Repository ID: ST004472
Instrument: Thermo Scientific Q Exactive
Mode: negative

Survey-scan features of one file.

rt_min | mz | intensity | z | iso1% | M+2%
14.23 | 733.013 | 2.6e5 | - | - | -
14.23 | 100.009 | 2.5e5 | - | - | -
14.23 | 896.019 | 1.4e5 | - | - | -
14.25 | 495.172 | 2.4e5 | - | - | -
14.27 | 645.517 | 2.8e5 | - | - | -
14.27 | 97.026 | 2.8e5 | - | - | -
14.29 | 505.987 | 8.5e5 | 1 | 52 | -
14.29 | 425.080 | 5.2e5 | - | - | -
14.29 | 479.480 | 5.2e5 | - | - | -
14.29 | 447.062 | 4.4e5 | - | - | -
14.29 | 591.452 | 4.1e5 | 1 | 53 | -
14.29 | 795.960 | 3.6e5 | - | - | -
14.29 | 509.448 | 3.6e5 | - | - | -
14.29 | 551.951 | 3.4e5 | - | - | -
14.29 | 775.972 | 3.2e5 | - | - | -
14.29 | 608.990 | 3.1e5 | - | - | -
14.29 | 191.019 | 3.1e5 | - | - | -
14.29 | 438.478 | 2.9e5 | - | - | -
14.29 | 643.485 | 2.8e5 | - | - | -
14.29 | 817.943 | 2.7e5 | - | - | -
14.29 | 97.347 | 1.4e5 | - | - | -
14.32 | 280.978 | 9.8e5 | - | - | -
14.32 | 626.943 | 8.3e5 | - | - | -
14.32 | 97.000 | 6.4e5 | - | - | -
14.32 | 276.949 | 5.7e5 | - | - | -
14.32 | 561.482 | 4.8e5 | - | - | -
14.32 | 468.447 | 4.7e5 | - | - | -
14.32 | 294.984 | 4.7e5 | - | - | -
14.32 | 179.048 | 4.3e5 | - | - | -
14.32 | 652.959 | 3.8e5 | - | - | -
14.32 | 735.939 | 2.9e5 | - | - | -
14.32 | 283.112 | 2.6e5 | - | - | -
14.32 | 212.090 | 2.5e5 | - | - | -
14.32 | 476.932 | 1.5e5 | - | - | -
14.34 | 713.958 | 9.9e5 | - | - | -
14.34 | 651.929 | 5.3e5 | - | - | -
14.34 | 509.947 | 4.9e5 | - | - | -
14.34 | 696.021 | 4.6e5 | - | - | -
14.34 | 692.889 | 4.4e5 | - | - | -
14.34 | 160.962 | 4.2e5 | - | - | -
14.34 | 358.953 | 3.7e5 | - | - | -
14.34 | 488.983 | 3.5e5 | - | - | -
14.34 | 258.913 | 3.5e5 | - | - | -
14.34 | 790.949 | 3.4e5 | - | - | -
14.34 | 358.869 | 3.2e5 | - | - | -
14.34 | 667.043 | 2.9e5 | - | - | -
14.34 | 376.986 | 2.7e5 | - | - | -
14.34 | 143.108 | 1.9e5 | - | - | -
14.36 | 841.095 | 8.5e5 | - | - | -
14.36 | 480.023 | 8.2e5 | - | - | -
14.36 | 194.946 | 8.2e5 | - | - | -
14.36 | 521.024 | 7.1e5 | - | - | -
14.36 | 238.910 | 7.1e5 | - | - | -
14.36 | 648.925 | 6.6e5 | - | - | -
14.36 | 198.917 | 6.6e5 | - | - | -
14.36 | 812.931 | 5.8e5 | - | - | -
14.36 | 487.922 | 5.7e5 | - | - | -
14.36 | 573.017 | 5.7e5 | - | - | -
14.36 | 614.019 | 5.3e5 | - | - | -
14.36 | 530.970 | 5.0e5 | 2 | 52 | -
14.36 | 602.483 | 4.4e5 | 2 | 69 | -
14.36 | 655.020 | 4.4e5 | - | - | -
14.36 | 820.960 | 4.4e5 | - | - | -
14.36 | 440.872 | 4.3e5 | - | - | -
14.36 | 558.935 | 4.2e5 | - | - | -
14.36 | 923.098 | 3.9e5 | - | - | -
14.36 | 621.918 | 3.7e5 | - | - | -
14.36 | 522.875 | 3.7e5 | - | - | -
14.36 | 562.026 | 3.7e5 | - | - | -
14.36 | 302.902 | 3.6e5 | - | - | -
14.36 | 220.899 | 3.5e5 | - | - | -
14.36 | 517.933 | 3.5e5 | - | - | -
14.36 | 589.907 | 3.5e5 | - | - | -
14.36 | 304.939 | 3.4e5 | - | - | -
14.36 | 544.038 | 3.4e5 | - | - | -
14.36 | 418.890 | 3.3e5 | - | - | -
14.36 | 640.938 | 3.3e5 | - | - | -
14.36 | 336.887 | 3.3e5 | - | - | -
14.36 | 427.445 | 3.2e5 | - | - | -
14.36 | 692.930 | 2.7e5 | - | - | -
14.36 | 722.983 | 2.6e5 | - | - | -
14.36 | 128.004 | 2.5e5 | - | - | -
14.36 | 80.963 | 2.4e5 | - | - | -
14.36 | 614.062 | 2.1e5 | - | - | -
14.36 | 140.909 | 1.6e5 | - | - | -
14.36 | 684.988 | 1.6e5 | - | - | -
14.36 | 541.963 | 1.4e5 | - | - | -
14.38 | 569.926 | 6.2e5 | - | - | -
14.38 | 521.969 | 5.4e5 | - | - | -
14.38 | 681.940 | 5.2e5 | - | - | -
14.38 | 585.039 | 5.1e5 | - | - | -
14.38 | 532.015 | 5.0e5 | - | - | -
14.38 | 648.841 | 4.3e5 | - | - | -
14.38 | 462.853 | 4.3e5 | - | - | -
14.38 | 520.480 | 4.0e5 | - | - | -
14.38 | 280.921 | 4.0e5 | - | - | -
14.38 | 544.856 | 3.7e5 | - | - | -
14.38 | 282.807 | 3.6e5 | - | - | -
14.38 | 604.877 | 3.6e5 | - | - | -
14.38 | 499.457 | 3.3e5 | - | - | -
14.38 | 797.460 | 3.3e5 | - | - | -
14.38 | 259.022 | 2.8e5 | - | - | -
14.38 | 140.009 | 2.3e5 | - | - | -
14.38 | 364.739 | 2.3e5 | - | - | -
14.38 | 500.893 | 1.3e5 | - | - | -
14.38 | 708.044 | 1.2e5 | - | - | -
14.40 | 96.999 | 6.9e5 | - | - | -
14.40 | 581.460 | 6.7e5 | - | - | -
14.40 | 622.462 | 5.8e5 | - | - | -
14.40 | 837.958 | 5.8e5 | - | - | -
14.40 | 154.928 | 4.7e5 | - | - | -
14.40 | 551.492 | 3.1e5 | - | - | -
14.40 | 894.932 | 3.0e5 | - | - | -
14.40 | 78.981 | 2.6e5 | - | - | -
14.40 | 610.885 | 2.4e5 | - | - | -
14.40 | 890.941 | 2.0e5 | - | - | -
14.40 | 976.935 | 1.8e5 | - | - | -
14.40 | 662.920 | 1.6e5 | - | - | -
14.40 | 737.064 | 1.4e5 | - | - | -
14.43 | 774.892 | 6.8e5 | - | - | -
14.43 | 856.978 | 6.1e5 | - | - | -
14.43 | 509.989 | 5.8e5 | - | - | -
14.43 | 834.913 | 5.8e5 | - | - | -
14.43 | 180.977 | 5.5e5 | - | - | -
14.43 | 540.458 | 5.4e5 | - | - | -
14.43 | 734.962 | 4.9e5 | - | - | -
14.43 | 623.968 | 4.6e5 | - | - | -
14.43 | 633.452 | 4.6e5 | 2 | 120 | -
14.43 | 98.974 | 4.5e5 | - | - | -
14.43 | 684.487 | 4.1e5 | - | - | -
14.43 | 836.948 | 3.6e5 | - | - | -
14.43 | 599.936 | 3.4e5 | - | - | -
14.43 | 744.923 | 3.4e5 | - | - | -
14.43 | 547.944 | 3.3e5 | - | - | -
14.43 | 261.111 | 2.4e5 | - | - | -
14.43 | 842.098 | 1.8e5 | - | - | -
14.43 | 703.922 | 1.8e5 | - | - | -
14.43 | 563.472 | 1.6e5 | - | - | -
14.43 | 78.981 | 1.4e5 | - | - | -
14.43 | 70.609 | 1.2e5 | - | - | -
14.45 | 714.999 | 9.1e5 | - | - | -
14.45 | 591.950 | 7.6e5 | - | - | -
14.45 | 856.895 | 7.4e5 | - | - | -
14.45 | 708.946 | 6.0e5 | - | - | -
14.45 | 730.928 | 5.9e5 | - | - | -
14.45 | 457.954 | 5.3e5 | - | - | -
14.45 | 754.946 | 4.5e5 | - | - | -
14.45 | 703.962 | 4.5e5 | - | - | -
14.45 | 629.947 | 4.1e5 | - | - | -
14.45 | 850.482 | 3.7e5 | - | - | -
14.45 | 592.492 | 3.3e5 | - | - | -
14.45 | 943.963 | 3.1e5 | - | - | -
14.45 | 663.463 | 3.0e5 | - | - | -
14.45 | 566.839 | 3.0e5 | - | - | -
14.45 | 898.967 | 2.8e5 | - | - | -
14.45 | 526.925 | 1.6e5 | - | - | -
14.45 | 268.942 | 1.5e5 | - | - | -
14.47 | 386.942 | 8.2e5 | - | - | -
14.47 | 124.001 | 7.2e5 | - | - | -
14.47 | 424.982 | 6.9e5 | - | - | -
14.47 | 890.981 | 6.4e5 | 2 | 55 | -
14.47 | 938.896 | 4.7e5 | - | - | -
14.47 | 753.913 | 4.5e5 | - | - | -
14.47 | 880.004 | 2.0e5 | - | - | -
14.47 | 768.980 | 1.7e5 | - | - | -
14.47 | 756.947 | 1.3e5 | - | - | -
14.49 | 755.957 | 7.9e5 | - | - | -
14.49 | 919.959 | 4.0e5 | - | - | -
14.49 | 809.481 | 3.9e5 | - | - | -
14.49 | 347.020 | 3.6e5 | - | - | -
14.49 | 879.461 | 3.5e5 | 2 | 163 | -
14.49 | 715.454 | 3.2e5 | - | - | -
14.49 | 157.011 | 3.0e5 | - | - | -
14.49 | 849.939 | 2.9e5 | - | - | -
14.49 | 902.962 | 1.8e5 | - | - | -
14.51 | 920.503 | 5.0e5 | - | - | -
14.51 | 972.981 | 4.3e5 | - | - | -
14.51 | 779.960 | 3.7e5 | - | - | -
14.51 | 674.455 | 3.6e5 | - | - | -
14.51 | 744.964 | 3.0e5 | - | - | -
14.51 | 816.964 | 2.5e5 | - | - | -
14.51 | 763.986 | 1.4e5 | - | - | -
14.51 | 306.194 | 1.2e5 | - | - | -
14.54 | 849.980 | 7.7e5 | - | - | -
14.54 | 529.985 | 3.0e5 | - | - | -
14.54 | 845.986 | 1.5e5 | - | - | -
14.56 | 715.497 | 7.6e5 | - | - | -
14.56 | 931.982 | 6.0e5 | - | - | -
14.56 | 570.986 | 5.7e5 | - | - | -
14.56 | 227.086 | 3.9e5 | - | - | -
14.56 | 697.954 | 2.8e5 | - | - | -
14.56 | 197.048 | 2.6e5 | - | - | -
14.56 | 123.048 | 1.3e5 | - | - | -
14.58 | 838.503 | 7.3e5 | - | - | -
14.58 | 727.478 | 5.8e5 | - | - | -
14.58 | 778.991 | 3.6e5 | - | - | -
14.58 | 699.000 | 3.3e5 | - | - | -
14.58 | 921.004 | 3.2e5 | - | - | -
14.58 | 961.504 | 3.2e5 | - | - | -
14.58 | 776.008 | 2.9e5 | - | - | -
14.58 | 805.028 | 2.8e5 | - | - | -
14.58 | 757.000 | 2.2e5 | - | - | -
14.58 | 674.996 | 1.7e5 | - | - | -
14.58 | 817.007 | 1.7e5 | - | - | -
14.58 | 612.974 | 1.6e5 | - | - | -
14.58 | 977.018 | 1.3e5 | - | - | -
14.60 | 920.085 | 3.8e5 | - | - | -
14.60 | 554.012 | 1.6e5 | - | - | -
14.60 | 630.029 | 1.6e5 | - | - | -
14.63 | 838.082 | 9.3e5 | - | - | -
14.63 | 570.091 | 4.2e5 | - | - | -
14.63 | 122.985 | 3.9e5 | - | - | -
14.63 | 861.962 | 3.0e5 | - | - | -
14.63 | 652.011 | 2.8e5 | - | - | -
14.65 | 533.990 | 6.1e5 | 2 | 51 | -
14.65 | 141.965 | 5.2e5 | - | - | -
14.65 | 526.986 | 5.2e5 | - | - | -
14.65 | 488.088 | 3.9e5 | - | - | -
14.65 | 305.851 | 1.5e5 | - | - | -
14.67 | 82.003 | 7.5e5 | - | - | -
14.67 | 687.019 | 4.5e5 | - | - | -
14.67 | 575.494 | 4.4e5 | - | - | -
14.67 | 563.012 | 4.0e5 | - | - | -
14.67 | 529.986 | 1.7e5 | - | - | -
14.67 | 746.982 | 1.5e5 | - | - | -
14.69 | 550.625 | 6.5e5 | - | - | -
14.69 | 963.051 | 5.9e5 | - | - | -
14.69 | 701.022 | 4.2e5 | - | - | -
14.69 | 675.080 | 3.9e5 | - | - | -
14.69 | 696.988 | 3.4e5 | - | - | -
14.71 | 808.979 | 9.6e5 | - | - | -
14.71 | 575.996 | 8.8e5 | 1 | 38 | -
14.71 | 142.074 | 6.6e5 | - | - | -
14.71 | 769.022 | 5.7e5 | - | - | -
14.71 | 616.496 | 4.7e5 | - | - | -
14.71 | 657.497 | 4.2e5 | - | - | -
14.71 | 292.003 | 3.5e5 | - | - | -
14.71 | 709.977 | 3.1e5 | - | - | -
14.71 | 764.026 | 2.9e5 | - | - | -
14.71 | 918.949 | 1.8e5 | - | - | -
14.71 | 622.461 | 1.7e5 | - | - | -
14.71 | 577.548 | 1.3e5 | - | - | -
14.74 | 455.013 | 7.2e5 | - | - | -
14.74 | 226.027 | 3.0e5 | - | - | -
14.74 | 97.026 | 1.7e5 | - | - | -
14.74 | 126.905 | 1.6e5 | - | - | -
14.76 | 444.984 | 5.8e5 | - | - | -
14.76 | 554.039 | 5.8e5 | - | - | -
14.76 | 635.013 | 5.5e5 | - | - | -
14.76 | 221.030 | 3.4e5 | - | - | -
14.76 | 961.005 | 3.2e5 | - | - | -
14.76 | 633.553 | 2.9e5 | - | - | -
14.78 | 469.342 | 4.4e5 | - | - | -
14.78 | 757.542 | 1.2e5 | - | - | -
14.80 | 389.290 | 3.0e5 | - | - | -
14.80 | 223.917 | 1.2e5 | - | - | -
14.83 | 645.517 | 8.1e5 | - | - | -
14.83 | 862.504 | 3.9e5 | - | - | -
14.83 | 741.004 | 3.6e5 | - | - | -
14.83 | 504.995 | 1.3e5 | - | - | -
14.85 | 785.013 | 9.4e5 | - | - | -
14.85 | 703.011 | 8.7e5 | - | - | -
14.85 | 920.000 | 7.5e5 | - | - | -
14.85 | 308.031 | 6.2e5 | - | - | -
14.85 | 510.024 | 6.2e5 | - | - | -
14.85 | 780.501 | 6.0e5 | - | - | -
14.85 | 621.007 | 4.4e5 | - | - | -
14.85 | 908.519 | 4.3e5 | - | - | -
14.85 | 798.543 | 3.1e5 | - | - | -
14.85 | 781.002 | 2.4e5 | - | - | -
14.85 | 472.003 | 1.5e5 | - | - | -
14.85 | 783.025 | 1.4e5 | - | - | -
14.85 | 265.016 | 1.2e5 | - | - | -
14.87 | 963.051 | 6.1e5 | - | - | -
14.87 | 868.018 | 1.6e5 | - | - | -
14.89 | 472.036 | 6.1e5 | - | - | -
14.92 | 469.360 | 8.9e5 | - | - | -
14.92 | 944.005 | 6.4e5 | - | - | -
14.92 | 551.453 | 5.7e5 | - | - | -
14.92 | 785.515 | 3.6e5 | - | - | -
14.92 | 800.048 | 2.9e5 | - | - | -
14.92 | 715.660 | 2.1e5 | - | - | -
14.92 | 844.962 | 1.7e5 | - | - | -
14.92 | 690.993 | 1.5e5 | - | - | -
14.94 | 390.033 | 6.5e5 | - | - | -
14.94 | 141.066 | 5.9e5 | - | - | -
14.94 | 82.003 | 5.8e5 | - | - | -
14.94 | 537.016 | 4.6e5 | - | - | -
14.94 | 646.017 | 4.2e5 | - | - | -
14.94 | 140.985 | 3.8e5 | - | - | -
14.94 | 201.020 | 3.7e5 | - | - | -
14.94 | 141.123 | 2.9e5 | - | - | -
14.96 | 838.501 | 6.7e5 | - | - | -
14.96 | 674.538 | 6.7e5 | - | - | -
14.96 | 619.019 | 3.9e5 | - | - | -
14.96 | 563.012 | 3.4e5 | - | - | -
14.96 | 987.009 | 1.4e5 | - | - | -
14.99 | 750.978 | 3.1e5 | - | - | -
14.99 | 155.032 | 2.7e5 | - | - | -
15.01 | 696.989 | 3.7e5 | - | - | -
15.01 | 387.786 | 3.2e5 | - | - | -
15.01 | 209.999 | 1.7e5 | - | - | -
15.01 | 881.048 | 1.0e6 | - | - | -
15.01 | 862.003 | 9.4e5 | - | - | -
15.01 | 428.022 | 9.1e5 | - | - | -
15.01 | 932.526 | 8.7e5 | - | - | -
15.01 | 143.023 | 8.2e5 | - | - | -
15.01 | 973.527 | 7.4e5 | - | - | -
15.01 | 826.014 | 7.4e5 | - | - | -
15.01 | 141.966 | 6.3e5 | - | - | -
15.01 | 821.503 | 6.1e5 | - | - | -
15.01 | 718.045 | 5.8e5 | - | - | -
15.01 | 739.500 | 5.3e5 | - | - | -
15.01 | 744.514 | 4.3e5 | - | - | -
15.01 | 944.508 | 3.9e5 | - | - | -
15.01 | 921.547 | 3.7e5 | - | - | -
15.01 | 961.503 | 3.3e5 | - | - | -
15.01 | 714.430 | 3.2e5 | - | - | -
15.01 | 662.509 | 1.9e5 | - | - | -
15.01 | 126.904 | 1.4e5 | - | - | -
15.01 | 388.277 | 1.4e5 | - | - | -
15.01 | 85.595 | 1.2e5 | - | - | -
15.02 | 986.009 | 6.4e5 | - | - | -
15.02 | 632.528 | 4.9e5 | - | - | -
15.02 | 674.496 | 5.5e5 | - | - | -
15.02 | 949.019 | 4.5e5 | 2 | 81 | -
15.02 | 892.026 | 4.3e5 | - | - | -
15.02 | 633.534 | 3.3e5 | - | - | -
15.02 | 961.965 | 1.5e5 | - | - | -
15.03 | 550.618 | 7.8e5 | - | - | -
15.03 | 698.498 | 5.6e5 | - | - | -
15.03 | 903.505 | 3.7e5 | - | - | -
15.03 | 592.493 | 1.4e5 | - | - | -
15.03 | 616.496 | 6.0e5 | - | - | -
15.03 | 636.042 | 6.0e5 | - | - | -
15.03 | 862.505 | 4.5e5 | - | - | -
15.03 | 974.029 | 4.3e5 | - | - | -
15.03 | 856.976 | 2.1e5 | - | - | -
15.04 | 867.016 | 6.5e5 | 2 | 55 | -
15.04 | 897.498 | 4.2e5 | - | - | -
15.04 | 374.004 | 1.7e5 | - | - | -
15.04 | 472.003 | 1.5e5 | - | - | -
15.04 | 921.047 | 7.7e5 | - | - | -
15.04 | 757.042 | 5.9e5 | - | - | -
15.04 | 142.075 | 4.0e5 | - | - | -
15.04 | 797.961 | 3.7e5 | - | - | -
15.04 | 487.001 | 3.2e5 | - | - | -
15.04 | 673.027 | 3.0e5 | - | - | -
15.04 | 691.185 | 3.0e5 | - | - | -
15.04 | 839.545 | 2.8e5 | - | - | -
15.05 | 144.024 | 4.8e5 | - | - | -
15.05 | 879.502 | 4.2e5 | - | - | -
15.05 | 785.515 | 3.6e5 | - | - | -
15.05 | 798.546 | 2.8e5 | - | - | -
15.05 | 933.027 | 4.2e5 | - | - | -
15.05 | 608.990 | 2.8e5 | - | - | -
15.05 | 226.027 | 1.2e5 | - | - | -
15.06 | 553.011 | 9.9e5 | - | - | -
15.06 | 813.014 | 7.5e5 | - | - | -
15.06 | 744.012 | 7.0e5 | - | - | -
15.06 | 568.009 | 6.9e5 | - | - | -
15.06 | 82.003 | 6.6e5 | - | - | -
15.06 | 662.008 | 5.7e5 | - | - | -
15.06 | 895.016 | 5.2e5 | - | - | -
15.06 | 908.017 | 4.2e5 | - | - | -
15.06 | 650.011 | 4.0e5 | - | - | -
15.06 | 931.981 | 3.7e5 | - | - | -
15.06 | 404.998 | 3.0e5 | - | - | -
15.06 | 805.027 | 2.9e5 | - | - | -
15.06 | 569.005 | 2.7e5 | - | - | -
15.06 | 570.987 | 2.4e5 | - | - | -
15.06 | 699.000 | 1.4e5 | - | - | -
15.07 | 469.349 | 8.7e5 | - | - | -
15.07 | 797.500 | 7.2e5 | - | - | -
15.07 | 685.974 | 7.0e5 | - | - | -
15.07 | 728.020 | 5.3e5 | - | - | -
15.07 | 703.512 | 3.5e5 | - | - | -
15.07 | 305.856 | 2.6e5 | - | - | -
15.07 | 586.999 | 2.5e5 | - | - | -
15.07 | 899.011 | 1.5e5 | - | - | -
15.07 | 551.439 | 5.3e5 | - | - | -
15.07 | 977.018 | 3.0e5 | - | - | -
15.07 | 735.005 | 2.8e5 | - | - | -
15.07 | 694.003 | 2.5e5 | - | - | -
15.08 | 404.003 | 5.1e5 | - | - | -
15.09 | 659.000 | 3.5e5 | - | - | -
15.09 | 776.007 | 2.4e5 | - | - | -
15.09 | 284.962 | 2.3e5 | - | - | -
15.09 | 918.980 | 1.9e5 | - | - | -
15.09 | 781.002 | 1.5e5 | - | - | -
15.09 | 135.045 | 1.4e5 | - | - | -
15.09 | 987.011 | 1.2e5 | - | - | -
15.09 | 550.627 | 3.3e5 | - | - | -
15.09 | 472.004 | 3.2e5 | - | - | -
15.09 | 590.966 | 2.8e5 | - | - | -
15.09 | 322.995 | 2.2e5 | - | - | -
15.09 | 306.196 | 1.5e5 | - | - | -
15.09 | 554.010 | 1.3e5 | - | - | -
15.09 | 717.014 | 1.2e5 | - | - | -
15.10 | 493.993 | 6.3e5 | 1 | 17 | -
